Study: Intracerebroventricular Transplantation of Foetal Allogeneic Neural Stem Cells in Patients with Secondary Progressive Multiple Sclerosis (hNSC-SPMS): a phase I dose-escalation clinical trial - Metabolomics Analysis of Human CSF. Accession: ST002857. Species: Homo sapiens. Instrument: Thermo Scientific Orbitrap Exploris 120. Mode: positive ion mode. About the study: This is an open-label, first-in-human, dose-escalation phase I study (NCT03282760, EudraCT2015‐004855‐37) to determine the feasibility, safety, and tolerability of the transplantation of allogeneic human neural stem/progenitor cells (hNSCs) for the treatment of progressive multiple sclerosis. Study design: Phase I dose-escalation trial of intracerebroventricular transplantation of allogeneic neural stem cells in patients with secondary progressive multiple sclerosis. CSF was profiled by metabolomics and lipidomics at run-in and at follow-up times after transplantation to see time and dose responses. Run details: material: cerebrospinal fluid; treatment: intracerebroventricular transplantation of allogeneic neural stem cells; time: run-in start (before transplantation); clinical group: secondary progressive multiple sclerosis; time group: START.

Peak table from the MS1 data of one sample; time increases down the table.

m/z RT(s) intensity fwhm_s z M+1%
299.1040 129 8.9e5 1 - -
415.2117 129 7.9e5 1 1 28
321.0860 129 4.5e5 1 - -
432.2382 129 3.0e5 1 - -
460.2696 129 1.3e5 1 - -
197.1536 129 1.1e5 1 - -
111.5219 129 8.6e4 1 - -
420.2722 129 6.7e4 3 - -
249.1461 129 2.2e5 5 - -
277.1410 129 1.0e5 1 - -
393.2977 129 7.1e4 4 - -
688.1619 129 5.8e5 2 1 55
693.1173 129 4.9e5 4 1 54
211.1304 129 4.6e5 1 - -
350.2302 129 2.7e5 2 1 19
490.0710 129 2.5e5 2 - -
431.0681 129 2.5e5 3 1 32
485.1127 129 2.2e5 4 - -
263.1617 129 1.7e5 3 - -
181.1223 129 1.5e5 1 - -
640.2317 129 9.1e4 5 1 61
125.0962 129 8.7e4 2 - -
359.2406 129 7.7e4 1 - -
781.2270 129 7.4e4 2 - -
241.1800 129 7.3e4 5 - -
945.2000 129 6.8e4 7 1 94
804.2646 129 5.9e4 1 - -
343.2858 129 5.7e4 3 - -
293.2092 129 5.5e4 6 - -
262.1778 130 4.1e5 1 - -
240.1958 130 2.9e5 1 - -
165.1386 130 1.8e5 1 - -
128.1184 130 1.8e5 3 - -
645.1871 130 1.7e5 3 1 51
398.3406 130 1.3e5 3 2 72
111.0919 130 1.3e5 2 - -
563.3768 130 7.8e4 1 - -
243.1955 130 6.3e4 2 - -
97.0762 130 5.7e4 2 - -
286.2377 130 5.5e4 1 - -
173.1648 130 6.6e5 1 - -
311.1854 130 6.2e5 1 - -
111.1170 130 5.8e5 1 - -
333.1673 130 2.5e5 1 - -
407.3460 130 1.6e5 3 2 49
294.2276 130 1.2e5 1 - -
277.2010 130 1.0e5 2 - -
359.0286 130 8.0e4 2 - -
154.9902 130 7.3e5 8 - -
489.0713 130 7.1e5 2 - -
110.5219 130 4.1e5 3 - -
113.9638 130 4.0e5 8 - -
331.0023 130 3.4e5 1 - -
135.0030 130 3.2e5 1 - -
130.5334 130 1.8e5 8 - -
491.0676 130 1.4e5 3 - -
97.5145 130 1.4e5 4 - -
118.5278 130 1.3e5 4 - -
280.1885 130 9.2e4 2 - -
258.2063 130 9.2e4 1 - -
111.5220 130 8.0e4 4 - -
183.9885 130 7.5e4 1 - -
242.2115 130 7.6e5 1 1 13
264.1934 130 5.7e5 2 1 17
109.0226 130 3.3e5 3 - -
140.0819 130 2.1e5 3 - -
307.1727 130 1.6e5 2 - -
275.1617 130 1.6e5 1 - -
315.2141 130 1.6e5 2 - -
255.1564 130 1.5e5 1 - -
253.1798 130 1.2e5 2 - -
109.5218 130 1.1e5 8 - -
198.1852 130 1.0e5 2 - -
406.3380 130 9.5e4 3 2 48
68.9935 130 9.0e4 2 - -
486.1124 130 8.7e4 8 - -
339.2142 130 8.7e4 3 - -
277.1058 130 8.6e4 1 - -
199.1692 130 7.4e4 4 - -
221.1511 130 7.4e4 3 - -
167.9985 130 5.0e4 3 - -
209.1536 131 4.3e5 1 - -
484.1162 131 1.7e5 1 - -
261.1098 131 1.4e5 1 - -
449.0789 131 1.3e5 1 - -
229.0682 131 6.9e4 1 - -
100.5102 131 5.4e4 4 - -
119.0854 131 8.4e5 1 - -
276.0955 131 4.0e5 2 1 27
235.1304 131 3.9e5 1 - -
506.1845 131 3.6e5 2 - -
343.2097 131 2.7e5 1 - -
237.1849 131 1.3e5 3 - -
213.1487 131 7.8e4 2 - -
502.2799 131 7.7e4 1 - -
299.1490 131 8.8e5 1 - -
442.1711 131 8.5e5 1 2 66
295.1177 131 7.7e5 1 1 17
235.0690 131 7.1e5 1 2 20
135.0805 131 6.4e5 1 1 8
488.3008 131 5.4e5 1 1 38
165.0758 131 5.2e5 1 - -
867.3720 131 3.4e5 1 1 63
184.1696 131 2.8e5 1 - -
446.2535 131 2.1e5 2 - -
494.2538 131 2.0e5 1 - -
256.5822 131 1.7e5 1 - -
483.2488 131 1.2e5 2 - -
82.0482 131 6.7e4 2 - -
183.1743 131 6.6e4 2 - -
777.1318 131 5.5e4 1 - -
356.0689 131 5.7e5 1 1 12
177.0546 131 3.9e5 1 - -
149.0233 131 3.4e5 1 - -
408.1179 131 2.3e5 1 - -
391.0915 131 2.1e5 1 - -
151.1118 131 1.3e5 2 - -
243.5219 131 1.3e5 1 - -
223.0088 131 1.3e5 1 - -
445.0105 131 8.4e4 2 - -
295.1904 132 7.5e5 1 - -
277.1774 132 5.7e5 1 1 15
249.2060 132 4.9e5 1 - -
573.1684 132 2.6e5 2 - -
255.1955 132 2.6e5 2 - -
515.1364 132 2.1e5 2 - -
495.1521 132 2.1e5 1 - -
746.4249 132 1.7e5 1 - -
233.1512 132 1.7e5 1 - -
641.1563 132 1.7e5 2 - -
211.1692 132 1.4e5 2 - -
69.0447 132 9.2e4 2 - -
473.2650 132 7.0e4 2 - -
839.4195 132 6.8e4 2 - -
77.9988 132 6.7e4 7 - -
67.0416 132 6.0e4 2 - -
113.0711 132 9.4e5 1 - -
74.0964 132 9.3e5 3 - -
83.0605 132 8.0e5 1 - -
124.0871 132 5.3e5 1 - -
927.2694 132 4.1e5 4 1 50
87.0918 132 3.4e5 2 - -
80.0495 132 2.4e5 4 - -
292.2272 132 1.7e5 3 - -
310.2376 132 1.5e5 2 - -
555.1762 132 1.3e5 2 - -
88.0758 132 1.1e5 3 - -
227.2005 132 8.6e4 2 - -
100.1123 132 7.5e4 5 - -
313.1985 132 5.3e4 2 - -
402.2618 132 5.2e4 2 - -
300.2532 132 5.0e4 2 - -
185.1356 132 7.3e5 1 1 12
171.1380 132 4.9e5 1 - -
167.1251 132 4.2e5 1 - -
889.2333 132 1.2e5 8 1 74
179.0927 132 7.5e4 5 - -
153.1274 132 7.2e4 4 - -
536.1655 132 7.1e4 4 1 55
423.1991 133 5.7e5 1 - -
357.0669 133 5.2e5 1 1 14
435.0553 133 2.2e5 2 - -
374.0796 133 2.1e5 2 - -
174.1277 133 1.3e5 8 - -
481.0607 133 1.3e5 2 - -
305.2087 133 1.1e5 2 - -
352.8976 133 1.1e5 14 - -
945.2000 133 7.5e4 5 1 81
669.1564 133 7.5e4 3 - -
413.2875 133 5.4e5 1 - -
298.3469 133 3.1e5 2 1 23
704.1934 133 1.7e5 4 1 63
785.1470 133 1.5e5 5 1 64
780.1914 133 1.2e5 4 - -
934.2233 133 1.1e5 5 - -
373.2949 133 9.3e4 1 - -
335.2194 133 7.7e4 9 - -
280.1883 133 6.8e4 1 - -
857.1857 133 6.0e4 4 1 86
333.2037 133 5.6e4 11 - -
332.2197 133 2.2e5 3 1 16
201.1849 133 1.2e5 1 - -
99.0138 133 1.1e5 2 - -
190.0714 133 1.1e5 2 - -
251.1643 133 7.8e4 1 - -
250.1777 133 6.1e4 4 - -
293.1723 133 5.6e4 2 - -
172.9563 133 5.4e4 7 - -
189.0916 133 5.2e4 1 - -
278.1727 133 7.8e5 2 1 14
188.0921 133 6.5e5 1 1 6
256.1907 133 4.3e5 2 1 14
269.1723 133 3.6e5 1 - -
209.9460 133 6.3e4 5 - -
183.9883 133 5.6e4 1 - -
305.1724 134 3.4e5 1 - -
179.1066 134 2.3e5 1 - -
250.1186 134 2.2e5 1 - -
137.1326 134 1.8e5 1 - -
709.1478 134 1.7e5 5 1 59
